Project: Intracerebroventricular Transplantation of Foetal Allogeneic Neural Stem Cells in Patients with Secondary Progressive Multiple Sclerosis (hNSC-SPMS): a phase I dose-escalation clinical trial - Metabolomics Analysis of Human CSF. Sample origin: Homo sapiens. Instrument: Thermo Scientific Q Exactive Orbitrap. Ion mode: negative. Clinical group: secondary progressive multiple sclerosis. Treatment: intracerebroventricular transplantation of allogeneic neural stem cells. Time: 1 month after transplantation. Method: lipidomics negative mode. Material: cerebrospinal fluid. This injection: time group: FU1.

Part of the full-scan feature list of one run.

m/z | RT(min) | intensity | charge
717.6141 | 4.33 | 1.2e4 | -
307.1948 | 4.33 | 1.2e4 | -
520.3925 | 4.33 | 1.2e4 | -
279.1639 | 4.33 | 1.1e4 | -
605.4467 | 4.33 | 1.0e4 | -
285.2710 | 4.33 | 9.9e3 | -
647.1293 | 4.33 | 9.7e3 | -
702.3377 | 4.33 | 9.6e3 | -
156.9900 | 4.33 | 9.2e3 | -
407.2658 | 4.34 | 4.8e4 | 1
164.8385 | 4.34 | 8.4e3 | -
172.9935 | 4.34 | 7.9e3 | -
309.1747 | 4.34 | 1.5e4 | -
443.2428 | 4.34 | 1.4e4 | -
554.3468 | 4.34 | 1.2e4 | -
1073.8474 | 4.34 | 9.5e3 | -
548.4250 | 4.35 | 1.5e4 | -
506.2486 | 4.35 | 1.1e4 | -
231.1432 | 4.35 | 9.3e3 | -
210.9310 | 4.36 | 2.3e4 | -
218.8762 | 4.36 | 2.0e4 | -
330.2919 | 4.36 | 1.5e4 | -
1097.9560 | 4.36 | 1.2e4 | 1
233.1546 | 4.36 | 1.0e4 | -
279.2334 | 4.36 | 7.9e3 | -
162.8416 | 4.36 | 7.9e3 | -
509.3621 | 4.37 | 3.3e4 | -
375.2940 | 4.37 | 2.2e4 | -
511.2342 | 4.37 | 1.8e4 | -
1027.8964 | 4.37 | 1.6e4 | -
189.8610 | 4.37 | 1.5e4 | -
582.3786 | 4.37 | 1.1e4 | -
228.1110 | 4.37 | 1.0e4 | -
161.9128 | 4.37 | 9.5e3 | -
501.0269 | 4.37 | 8.6e3 | -
373.0634 | 4.37 | 8.3e3 | -
270.2160 | 4.37 | 7.3e3 | -
305.1978 | 4.38 | 8.3e4 | -
239.0767 | 4.38 | 4.7e4 | -
551.0332 | 4.38 | 2.7e4 | -
293.1802 | 4.38 | 2.4e4 | -
573.1097 | 4.38 | 1.7e4 | -
205.0900 | 4.38 | 1.4e4 | -
388.0302 | 4.38 | 1.2e4 | -
500.9778 | 4.38 | 1.1e4 | -
395.0694 | 4.38 | 1.1e4 | -
161.0447 | 4.38 | 9.4e3 | -
305.0235 | 4.38 | 8.2e4 | -
403.0007 | 4.38 | 2.6e4 | -
500.0906 | 4.38 | 1.7e4 | -
299.2593 | 4.38 | 1.6e4 | -
171.8879 | 4.38 | 1.4e4 | -
715.0394 | 4.38 | 1.1e4 | -
394.9611 | 4.38 | 8.3e3 | -
325.1847 | 4.39 | 7.8e4 | -
237.9743 | 4.39 | 1.1e4 | -
270.2525 | 4.39 | 9.7e3 | -
229.1444 | 4.39 | 8.5e3 | -
164.8385 | 4.39 | 8.4e3 | -
211.9291 | 4.40 | 2.5e4 | -
165.8366 | 4.40 | 2.1e4 | -
633.0363 | 4.40 | 2.0e4 | -
643.5764 | 4.40 | 9.7e3 | -
646.1318 | 4.40 | 9.7e3 | -
411.1585 | 4.40 | 1.2e5 | -
453.1692 | 4.40 | 4.6e4 | -
279.0396 | 4.40 | 1.8e4 | -
527.2564 | 4.40 | 1.6e4 | -
1028.8989 | 4.40 | 1.3e4 | -
377.9673 | 4.40 | 1.1e4 | -
243.9532 | 4.40 | 1.1e4 | -
359.1507 | 4.40 | 9.3e3 | -
159.9780 | 4.40 | 9.1e3 | -
284.9910 | 4.40 | 7.8e3 | -
242.1761 | 4.41 | 6.0e4 | -
206.9742 | 4.41 | 3.9e4 | -
166.9929 | 4.41 | 3.3e4 | -
288.9958 | 4.41 | 3.0e4 | -
391.3169 | 4.41 | 1.7e4 | -
438.1772 | 4.41 | 1.6e4 | -
271.2283 | 4.41 | 1.2e4 | -
321.0507 | 4.41 | 1.1e4 | -
222.6827 | 4.41 | 9.8e3 | -
179.9549 | 4.42 | 2.7e4 | -
190.8586 | 4.42 | 2.0e4 | -
447.1345 | 4.42 | 1.9e4 | -
265.9474 | 4.42 | 1.1e4 | -
188.9712 | 4.42 | 1.0e4 | -
502.2088 | 4.42 | 1.0e4 | -
176.9596 | 4.42 | 9.4e3 | -
211.9463 | 4.43 | 1.1e5 | -
413.1552 | 4.43 | 4.0e4 | 1
216.8803 | 4.43 | 3.0e4 | -
375.0427 | 4.43 | 1.3e4 | -
418.9745 | 4.43 | 1.2e4 | -
177.9812 | 4.43 | 1.0e4 | -
672.1009 | 4.43 | 9.4e3 | -
848.6669 | 4.43 | 8.8e3 | -
173.0813 | 4.43 | 8.3e3 | -
210.9496 | 4.43 | 9.5e4 | -
339.2004 | 4.43 | 4.8e4 | -
126.9039 | 4.43 | 3.3e4 | -
701.3342 | 4.43 | 2.1e4 | -
181.0534 | 4.43 | 1.5e4 | -
320.9549 | 4.43 | 1.4e4 | -
731.0135 | 4.43 | 1.3e4 | -
212.9274 | 4.43 | 1.2e4 | -
301.0242 | 4.43 | 1.1e4 | -
169.0862 | 4.43 | 7.5e3 | -
311.1691 | 4.44 | 8.8e4 | -
245.8949 | 4.44 | 7.2e4 | -
305.2160 | 4.44 | 2.0e4 | -
209.0851 | 4.44 | 1.3e4 | -
501.0881 | 4.44 | 1.1e4 | -
525.1125 | 4.44 | 1.1e4 | -
217.8781 | 4.44 | 1.0e4 | -
388.1772 | 4.44 | 9.8e3 | -
762.3951 | 4.44 | 9.8e3 | -
316.9654 | 4.44 | 9.1e3 | -
167.8336 | 4.44 | 8.6e3 | -
298.1568 | 4.44 | 6.8e3 | -
301.1449 | 4.46 | 7.7e4 | 1
469.0297 | 4.46 | 3.9e4 | -
649.0103 | 4.46 | 1.9e4 | -
455.1656 | 4.46 | 1.7e4 | -
168.9133 | 4.46 | 1.0e4 | -
495.2158 | 4.46 | 7.8e3 | -
417.1925 | 4.47 | 5.4e4 | -
485.0040 | 4.47 | 2.4e4 | -
572.1126 | 4.47 | 1.3e4 | -
239.1588 | 4.47 | 1.2e4 | -
367.3586 | 4.47 | 8.5e3 | -
746.9870 | 4.47 | 8.3e3 | -
437.2091 | 4.47 | 4.1e4 | -
237.9502 | 4.47 | 1.9e4 | -
479.2558 | 4.47 | 1.4e4 | -
200.9042 | 4.47 | 1.3e4 | -
243.1796 | 4.47 | 1.0e4 | -
387.0977 | 4.47 | 1.0e4 | -
455.2021 | 4.47 | 9.4e3 | -
171.0767 | 4.47 | 8.1e3 | -
413.2225 | 4.48 | 1.3e4 | -
191.8575 | 4.48 | 1.3e4 | -
425.2767 | 4.48 | 1.3e4 | -
395.0693 | 4.48 | 9.8e3 | -
803.4387 | 4.48 | 8.3e3 | -
183.9302 | 4.48 | 7.1e3 | -
524.1125 | 4.49 | 2.6e4 | -
213.9260 | 4.49 | 9.8e3 | -
177.1026 | 4.49 | 8.0e3 | -
265.1483 | 4.50 | 5.9e4 | -
501.2055 | 4.50 | 2.6e4 | -
519.2968 | 4.50 | 1.8e4 | -
582.9810 | 4.50 | 1.4e4 | -
664.9840 | 4.50 | 1.3e4 | -
859.7076 | 4.50 | 1.2e4 | -
203.9904 | 4.50 | 8.6e3 | -
387.0267 | 4.50 | 7.0e4 | 1
489.2497 | 4.50 | 2.7e4 | 1
453.2055 | 4.50 | 2.5e4 | -
278.1882 | 4.50 | 1.8e4 | -
306.0270 | 4.50 | 1.1e4 | -
273.9789 | 4.51 | 1.5e4 | -
672.1008 | 4.51 | 1.1e4 | -
330.9838 | 4.51 | 7.7e3 | -
263.9502 | 4.52 | 2.9e4 | -
720.3474 | 4.52 | 1.2e4 | -
702.3372 | 4.52 | 1.2e4 | -
468.2894 | 4.52 | 1.1e4 | -
441.2535 | 4.52 | 1.1e4 | -
291.2004 | 4.53 | 6.3e4 | 1
211.9530 | 4.53 | 1.6e4 | -
165.0581 | 4.53 | 1.6e4 | -
245.9839 | 4.53 | 9.5e3 | -
477.2139 | 4.53 | 4.1e4 | 1
326.1881 | 4.53 | 1.7e4 | -
157.9073 | 4.53 | 1.1e4 | -
227.9731 | 4.53 | 1.0e4 | -
239.1402 | 4.53 | 9.2e3 | -
144.8653 | 4.53 | 8.8e3 | -
195.9691 | 4.53 | 7.5e3 | -
288.0311 | 4.54 | 8.7e4 | -
761.3914 | 4.54 | 1.8e4 | -
173.8850 | 4.54 | 9.9e3 | -
164.0708 | 4.54 | 8.4e3 | -
375.1817 | 4.54 | 8.8e4 | -
184.9266 | 4.54 | 2.7e4 | -
312.1726 | 4.54 | 2.0e4 | -
320.9982 | 4.54 | 2.0e4 | -
223.3757 | 4.54 | 1.8e4 | -
156.9900 | 4.54 | 1.3e4 | -
615.2968 | 4.54 | 9.7e3 | -
162.0188 | 4.54 | 9.0e3 | -
506.2483 | 4.54 | 8.4e3 | -
198.9072 | 4.55 | 3.3e4 | -
282.2523 | 4.55 | 9.3e3 | -
567.0067 | 4.56 | 2.8e4 | -
397.2448 | 4.56 | 1.9e4 | -
567.2972 | 4.56 | 1.8e4 | -
197.9298 | 4.56 | 1.1e4 | -
